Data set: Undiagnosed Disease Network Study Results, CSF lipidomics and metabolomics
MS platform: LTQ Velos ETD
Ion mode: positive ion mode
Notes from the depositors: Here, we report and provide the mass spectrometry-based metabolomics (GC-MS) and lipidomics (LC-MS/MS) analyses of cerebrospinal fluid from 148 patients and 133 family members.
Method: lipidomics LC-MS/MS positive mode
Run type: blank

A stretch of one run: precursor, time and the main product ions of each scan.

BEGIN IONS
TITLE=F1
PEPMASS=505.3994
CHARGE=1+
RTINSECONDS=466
419.926 23
420.890 31
445.062 40
446.209 35
447.086 33
469.157 18
487.173 61
488.383 99
489.060 100
490.061 36
END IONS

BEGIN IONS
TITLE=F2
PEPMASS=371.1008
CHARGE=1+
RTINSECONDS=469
149.045 7
266.999 89
268.978 4
281.051 12
285.009 100
299.062 5
339.039 4
355.070 96
END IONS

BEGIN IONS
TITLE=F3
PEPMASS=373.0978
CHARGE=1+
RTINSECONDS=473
149.044 5
266.999 15
267.999 14
268.996 68
283.049 9
285.009 17
286.009 12
287.007 80
301.060 5
357.067 100
END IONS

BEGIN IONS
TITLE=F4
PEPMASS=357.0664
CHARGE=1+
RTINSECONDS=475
267.004 41
268.013 72
269.005 100
270.050 4
271.046 6
284.986 8
285.994 19
287.015 26
340.113 6
341.146 7
END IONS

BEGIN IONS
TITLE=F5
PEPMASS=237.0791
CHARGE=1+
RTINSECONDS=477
104.078 100
105.066 21
137.035 20
163.199 14
171.210 15
177.086 17
195.131 12
201.085 13
218.212 12
219.217 99
END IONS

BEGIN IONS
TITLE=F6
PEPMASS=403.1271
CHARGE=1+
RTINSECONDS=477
128.953 3
145.104 3
258.098 4
283.263 100
284.266 23
320.919 3
343.131 5
END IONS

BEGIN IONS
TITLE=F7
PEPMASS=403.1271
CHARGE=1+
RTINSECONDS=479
283.234 100
317.936 6
329.103 52
343.113 13
344.252 6
345.177 8
361.222 5
367.032 5
385.264 12
386.336 10
END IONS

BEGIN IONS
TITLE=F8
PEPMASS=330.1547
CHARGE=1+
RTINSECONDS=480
145.059 33
186.028 78
245.039 49
258.169 27
268.173 84
270.220 86
271.284 40
272.148 47
311.997 100
313.169 50
END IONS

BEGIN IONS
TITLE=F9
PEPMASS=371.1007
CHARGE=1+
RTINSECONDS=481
149.045 6
266.999 86
268.977 3
281.051 14
285.010 95
299.060 6
339.039 3
355.070 100
END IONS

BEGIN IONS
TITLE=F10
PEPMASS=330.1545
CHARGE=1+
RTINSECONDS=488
186.103 64
207.186 43
245.022 25
258.138 15
268.286 47
270.327 100
272.035 17
288.968 19
312.300 38
313.278 33
END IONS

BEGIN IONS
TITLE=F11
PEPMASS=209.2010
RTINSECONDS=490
139.078 27
149.046 100
152.094 6
153.159 8
166.976 42
182.217 45
189.023 3
191.153 79
191.971 3
END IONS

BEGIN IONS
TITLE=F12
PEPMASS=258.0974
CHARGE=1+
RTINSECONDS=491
54.929 17
163.091 19
185.187 20
185.991 13
198.099 72
199.072 21
200.220 12
213.002 13
219.881 13
241.186 100
END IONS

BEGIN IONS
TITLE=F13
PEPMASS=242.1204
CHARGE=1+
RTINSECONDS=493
81.091 64
130.018 18
139.987 15
142.163 16
182.171 45
185.074 16
206.213 15
217.018 15
224.261 100
225.220 50
END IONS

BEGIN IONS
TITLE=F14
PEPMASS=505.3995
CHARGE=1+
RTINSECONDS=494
385.040 16
420.000 17
420.878 36
445.044 43
446.473 29
447.172 17
487.157 47
488.438 74
489.156 100
489.942 14
END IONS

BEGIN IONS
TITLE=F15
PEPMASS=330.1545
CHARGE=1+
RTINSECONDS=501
186.057 59
207.201 53
211.216 13
245.027 16
268.328 53
269.227 27
270.197 100
272.103 33
312.195 71
313.175 40
END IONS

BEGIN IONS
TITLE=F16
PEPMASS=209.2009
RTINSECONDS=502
139.144 22
149.021 100
151.193 3
153.196 6
166.124 4
167.126 44
173.146 3
182.178 26
190.010 5
191.093 89
END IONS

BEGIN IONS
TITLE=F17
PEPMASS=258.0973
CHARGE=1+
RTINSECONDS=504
186.140 28
197.957 45
201.193 13
215.003 12
216.932 38
222.028 13
226.114 16
240.185 100
241.241 72
242.129 15
END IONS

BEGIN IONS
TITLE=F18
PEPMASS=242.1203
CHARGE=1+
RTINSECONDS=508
80.978 12
156.121 20
182.109 74
182.982 10
186.136 10
199.937 20
212.761 14
214.112 10
224.198 100
225.108 34
END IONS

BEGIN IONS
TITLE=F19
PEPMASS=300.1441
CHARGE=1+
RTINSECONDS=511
111.131 10
215.153 23
219.038 15
240.066 13
241.011 40
245.097 27
268.331 10
272.060 29
282.292 100
283.254 94
END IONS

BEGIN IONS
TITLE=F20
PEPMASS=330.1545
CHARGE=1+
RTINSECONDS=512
186.092 12
207.215 9
238.228 3
258.175 4
268.261 5
272.079 3
310.982 3
312.236 8
313.220 6
330.157 100
END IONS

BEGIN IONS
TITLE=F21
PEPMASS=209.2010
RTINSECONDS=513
109.057 4
139.049 31
149.009 100
153.201 8
163.206 7
167.001 51
181.185 6
182.150 25
182.815 3
191.033 94
END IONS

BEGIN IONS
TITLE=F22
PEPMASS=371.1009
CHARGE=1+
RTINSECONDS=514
149.045 7
266.999 90
268.977 4
281.051 12
285.009 100
299.062 5
339.038 4
355.070 96
END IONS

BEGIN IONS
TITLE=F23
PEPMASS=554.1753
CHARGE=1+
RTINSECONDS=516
371.022 100
469.073 7
494.145 7
496.032 3
496.937 2
519.113 18
535.779 4
536.630 14
537.370 18
546.022 4
END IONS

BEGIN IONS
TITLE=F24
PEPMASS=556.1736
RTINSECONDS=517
371.119 48
372.267 35
373.027 85
496.974 7
521.073 14
535.776 8
536.652 9
537.458 8
538.258 28
539.357 100
END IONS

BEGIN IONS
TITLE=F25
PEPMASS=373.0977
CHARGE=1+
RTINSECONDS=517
149.045 5
266.999 23
267.999 14
268.996 86
283.048 16
283.263 6
285.010 29
286.010 16
287.007 100
357.068 96
END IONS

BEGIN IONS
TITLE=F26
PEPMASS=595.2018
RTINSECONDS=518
509.967 59
511.036 82
535.351 89
536.135 53
536.922 100
551.329 52
576.581 87
577.325 96
578.400 61
579.051 59
END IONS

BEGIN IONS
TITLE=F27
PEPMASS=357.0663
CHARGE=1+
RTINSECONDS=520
266.957 51
267.928 69
268.956 100
269.906 6
271.005 8
284.871 13
285.992 21
287.020 24
339.297 4
341.075 12
END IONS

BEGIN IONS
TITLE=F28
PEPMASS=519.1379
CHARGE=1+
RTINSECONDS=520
147.065 20
149.045 37
221.084 8
281.051 100
299.062 40
326.965 16
341.017 12
344.977 17
359.028 7
415.035 17
END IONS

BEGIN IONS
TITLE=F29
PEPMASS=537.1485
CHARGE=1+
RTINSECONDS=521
281.140 9
282.136 11
451.879 9
476.798 10
477.979 21
479.257 20
504.093 43
520.045 100
527.478 9
528.469 17
END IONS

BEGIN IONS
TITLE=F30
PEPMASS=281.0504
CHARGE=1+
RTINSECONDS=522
163.102 23
167.040 20
182.146 16
205.203 45
206.238 33
207.122 100
245.227 83
264.296 23
265.046 21
267.007 43
END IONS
